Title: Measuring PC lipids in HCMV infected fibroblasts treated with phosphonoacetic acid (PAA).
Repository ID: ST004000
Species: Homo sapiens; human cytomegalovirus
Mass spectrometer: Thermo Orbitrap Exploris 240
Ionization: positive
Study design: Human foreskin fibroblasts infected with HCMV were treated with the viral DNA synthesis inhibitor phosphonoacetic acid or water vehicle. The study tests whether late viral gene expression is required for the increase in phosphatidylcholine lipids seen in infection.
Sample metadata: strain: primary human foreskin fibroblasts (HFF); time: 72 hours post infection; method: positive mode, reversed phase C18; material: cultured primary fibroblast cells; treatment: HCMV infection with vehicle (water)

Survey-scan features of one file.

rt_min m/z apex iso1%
7.85 844.6057 8.1e5 -
7.85 237.1637 2.9e5 -
7.85 653.6747 2.7e5 -
7.87 586.5042 7.4e5 -
7.87 853.6792 4.3e5 -
7.87 528.3084 3.3e5 -
7.87 1160.8012 3.0e5 -
7.87 685.2038 2.5e5 -
7.88 743.5768 4.3e5 -
7.88 1549.1372 2.7e5 -
7.90 871.6904 8.6e5 -
7.90 1522.1182 8.3e5 95
7.90 805.6405 8.2e5 55
7.90 968.7011 7.3e5 -
7.90 1521.1059 4.6e5 -
7.90 857.6756 3.3e5 -
7.90 839.6637 3.2e5 -
7.91 759.6081 8.2e5 -
7.91 1541.1321 7.0e5 108
7.91 653.6549 6.8e5 68
7.91 819.6576 6.3e5 -
7.91 822.6589 5.7e5 -
7.91 1532.1600 5.0e5 94
7.91 808.5258 4.8e5 63
7.91 261.1484 3.1e5 -
7.93 845.6093 5.4e5 -
7.93 1558.1786 5.4e5 -
7.93 1387.8766 5.1e5 -
7.93 1506.1465 5.0e5 -
7.93 1554.1423 4.5e5 -
7.94 909.7867 4.5e5 -
7.94 1566.1433 3.9e5 -
7.94 760.2207 3.5e5 -
7.94 490.3891 2.8e5 -
7.96 558.5090 9.5e5 -
7.96 225.1961 6.6e5 -
7.96 600.5556 5.2e5 -
7.96 1031.8081 4.2e5 -
7.96 1011.6941 4.1e5 -
7.96 257.1875 3.1e5 -
